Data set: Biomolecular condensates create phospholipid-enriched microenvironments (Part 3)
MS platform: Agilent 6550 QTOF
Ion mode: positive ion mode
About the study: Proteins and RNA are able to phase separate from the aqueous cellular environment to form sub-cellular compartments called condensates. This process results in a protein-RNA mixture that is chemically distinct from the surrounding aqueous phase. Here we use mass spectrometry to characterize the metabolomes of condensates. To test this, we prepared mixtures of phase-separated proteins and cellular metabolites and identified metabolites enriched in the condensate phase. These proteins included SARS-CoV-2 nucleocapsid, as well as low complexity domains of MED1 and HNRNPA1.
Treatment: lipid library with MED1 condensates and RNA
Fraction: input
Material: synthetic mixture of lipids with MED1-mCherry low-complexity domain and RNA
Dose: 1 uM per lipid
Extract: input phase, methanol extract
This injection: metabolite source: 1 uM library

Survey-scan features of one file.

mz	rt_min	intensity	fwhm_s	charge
623.328	1.15	4.4e4	7	-
930.191	1.20	8.1e4	7	1
209.117	1.20	7.9e4	42	-
326.203	1.20	5.0e4	43	-
237.113	1.22	5.9e5	43	1
294.178	1.22	4.3e5	43	1
189.087	1.22	1.4e5	6	-
220.170	1.22	1.0e5	42	1
351.227	1.22	6.2e4	13	-
353.233	1.22	5.5e4	43	-
59.059	1.22	5.2e4	12	-
208.170	1.22	5.1e4	43	-
255.195	1.22	4.7e4	42	-
331.054	1.22	4.6e4	21	-
269.247	1.22	4.5e4	43	-
315.081	1.23	6.3e5	19	-
269.211	1.23	4.7e4	43	-
209.156	1.23	4.4e4	43	-
927.427	1.27	1.5e5	6	1
869.375	1.28	2.6e6	9	1
1177.459	1.28	2.5e5	11	1
901.346	1.28	4.6e4	8	-
801.553	1.30	4.7e4	8	1
885.370	1.33	2.2e6	9	1
663.455	1.33	8.1e5	8	1
902.396	1.33	5.5e5	9	1
1344.575	1.33	1.1e5	6	2
680.480	1.33	4.6e4	7	1
654.332	1.35	1.0e5	6	1
943.422	1.35	4.6e4	9	1
531.408	1.36	6.4e4	5	1
502.318	1.40	2.1e6	5	1
485.291	1.40	2.1e6	5	1
392.255	1.40	4.0e5	5	-
543.343	1.40	2.0e5	6	1
337.201	1.40	1.2e5	4	-
452.322	1.40	9.2e4	6	-
133.101	1.40	6.1e4	5	-
366.373	1.42	6.5e4	11	-
393.288	1.45	1.9e7	11	1
376.261	1.45	8.8e6	11	1
751.514	1.45	2.0e6	7	1
768.539	1.45	5.0e5	7	1
773.494	1.45	7.3e4	7	1
421.319	1.45	6.0e4	11	-
226.180	1.47	8.1e5	11	1
675.677	1.47	4.5e5	12	1
244.191	1.47	2.8e5	11	1
208.169	1.47	1.4e5	14	-
209.154	1.47	1.1e5	15	-
198.185	1.47	8.7e4	11	-
173.132	1.47	4.5e4	10	-
338.343	1.48	5.3e6	12	1
398.242	1.48	1.2e5	12	-
310.310	1.48	9.3e4	10	1
399.249	1.48	8.8e4	9	-
191.143	1.48	5.4e4	12	-
352.321	1.50	2.5e5	14	1
354.336	1.50	9.6e4	10	1
415.211	1.50	8.4e4	14	1
334.310	1.51	6.8e4	15	-
387.189	1.51	6.0e4	7	-
299.201	1.51	4.5e4	5	-
409.282	1.51	4.3e4	14	-
336.326	1.53	6.3e5	8	1
294.206	1.55	3.3e5	5	1
448.363	1.55	1.8e5	5	-
422.384	1.55	1.4e5	6	1
266.211	1.55	1.0e5	5	-
277.180	1.55	5.8e4	5	-
368.316	1.55	5.1e4	11	1
308.294	1.55	5.0e4	7	-
394.353	1.56	4.8e5	5	1
377.326	1.56	1.7e5	5	1
350.307	1.56	7.9e4	9	1
370.331	1.56	6.8e4	9	1
372.346	1.56	5.3e4	6	-
492.390	1.58	1.9e5	4	1
380.337	1.58	9.7e4	5	1
458.348	1.58	6.7e4	5	1
256.227	1.58	6.6e4	8	-
363.310	1.58	4.3e4	5	-
466.411	1.60	6.1e5	6	1
330.032	1.60	7.9e4	6	-
228.196	1.61	1.4e6	7	1
438.380	1.61	1.3e6	5	1
452.395	1.61	1.5e5	5	1
536.416	1.61	1.4e5	4	1
420.332	1.61	1.2e5	6	-
211.169	1.61	7.5e4	7	-
552.483	1.61	7.1e4	5	1
193.158	1.61	7.0e4	7	-
310.201	1.63	4.8e5	9	1
424.363	1.63	4.0e5	5	1
279.093	1.63	2.2e5	5	1
294.178	1.63	1.4e5	10	-
214.180	1.63	7.5e4	6	-
471.379	1.63	6.8e4	5	1
260.165	1.63	4.8e4	8	-
510.437	1.65	1.1e6	4	1
502.373	1.65	1.3e5	4	1
200.164	1.65	6.2e4	5	-
524.452	1.65	5.8e4	4	-
464.358	1.65	5.5e4	4	-
444.379	1.65	4.6e4	18	1
482.406	1.66	1.6e6	4	1
181.025	1.66	4.3e5	4	-
514.055	1.66	3.2e5	4	1
496.421	1.66	2.3e5	4	1
198.052	1.66	1.4e5	4	-
596.510	1.66	1.3e5	4	-
283.060	1.66	1.2e5	5	1
516.062	1.66	1.1e5	4	-
518.361	1.66	8.6e4	4	-
360.042	1.66	6.3e4	5	-
239.079	1.66	6.0e4	4	-
580.442	1.66	5.2e4	4	-
362.059	1.68	1.9e6	4	1
569.098	1.68	1.8e6	4	1
208.046	1.68	1.3e6	4	1
554.464	1.68	9.8e5	4	1
468.390	1.68	5.3e5	4	1
179.019	1.68	4.6e5	4	-
434.313	1.68	2.5e5	22	1
546.400	1.68	1.4e5	4	-
149.009	1.68	6.2e4	5	-
573.092	1.68	6.0e4	3	-
526.433	1.70	1.6e6	4	1
570.459	1.70	1.2e6	4	1
598.490	1.70	8.8e5	4	1
642.517	1.70	5.8e5	3	1
512.416	1.70	4.6e5	3	-
540.446	1.70	2.0e5	4	-
584.473	1.70	1.5e5	4	-
154.086	1.70	1.0e5	31	-
435.057	1.70	8.1e4	4	-
343.259	1.71	6.8e5	4	1
614.485	1.71	6.7e5	5	1
728.589	1.71	1.6e5	4	-
628.500	1.71	9.1e4	4	-
220.169	1.71	7.4e4	16	1
721.094	1.71	4.7e4	4	-
293.099	1.73	1.2e7	30	1
686.542	1.73	2.9e5	5	1
331.054	1.73	1.1e5	26	1
160.060	1.73	9.8e4	30	-
257.222	1.73	9.0e4	4	-
700.557	1.73	6.6e4	5	-
187.071	1.73	4.5e4	24	-
315.081	1.75	5.5e6	50	1
600.469	1.75	1.6e5	4	1
772.615	1.75	1.3e5	5	1
324.093	1.75	1.2e5	20	1
189.087	1.75	4.9e4	24	-
672.525	1.76	5.3e4	5	-
658.511	1.78	5.3e5	5	1
59.059	1.78	8.0e4	49	-
730.568	1.79	2.4e5	5	1
380.014	1.79	8.8e4	7	-
744.583	1.79	8.2e4	5	-
816.641	1.81	1.6e5	5	1
644.495	1.81	1.4e5	5	1
702.537	1.84	2.5e5	8	1
235.092	1.86	1.0e5	41	-
788.609	1.86	4.7e4	7	1
774.593	1.90	9.6e4	16	1
860.667	1.90	6.8e4	14	1
688.521	1.91	4.9e4	9	1
307.113	1.93	6.9e4	32	1
238.144	1.94	5.0e4	46	-
268.067	1.94	5.0e4	16	-
321.129	1.94	4.4e4	22	-
293.174	1.96	1.4e6	31	1
237.112	1.96	4.0e5	22	1
294.205	1.96	2.3e5	40	-
308.207	1.96	1.1e5	18	1
221.117	1.96	1.0e5	21	1
325.201	1.96	9.8e4	33	1
351.227	1.96	7.4e4	42	1
773.589	1.96	6.0e4	43	-
277.182	1.96	5.5e4	26	-
209.117	1.96	5.4e4	30	-
291.180	1.96	5.1e4	19	-
310.202	1.98	4.6e5	44	-
292.190	2.01	6.5e4	64	-
311.192	2.03	1.8e5	16	-
674.463	2.03	6.2e4	50	1
746.563	2.04	9.7e4	17	1
381.987	2.04	5.3e4	47	-
792.629	2.06	1.0e5	48	1
266.211	2.09	7.7e4	16	-
218.102	2.09	4.6e4	17	1
289.140	2.11	4.2e4	19	-
146.081	2.13	3.9e5	14	1
904.693	2.21	4.4e4	18	1
168.101	2.24	5.5e4	7	-
158.081	2.36	7.7e4	17	-
208.169	2.39	1.9e5	10	1
276.268	2.39	9.8e4	10	1
250.987	2.41	1.6e5	50	-
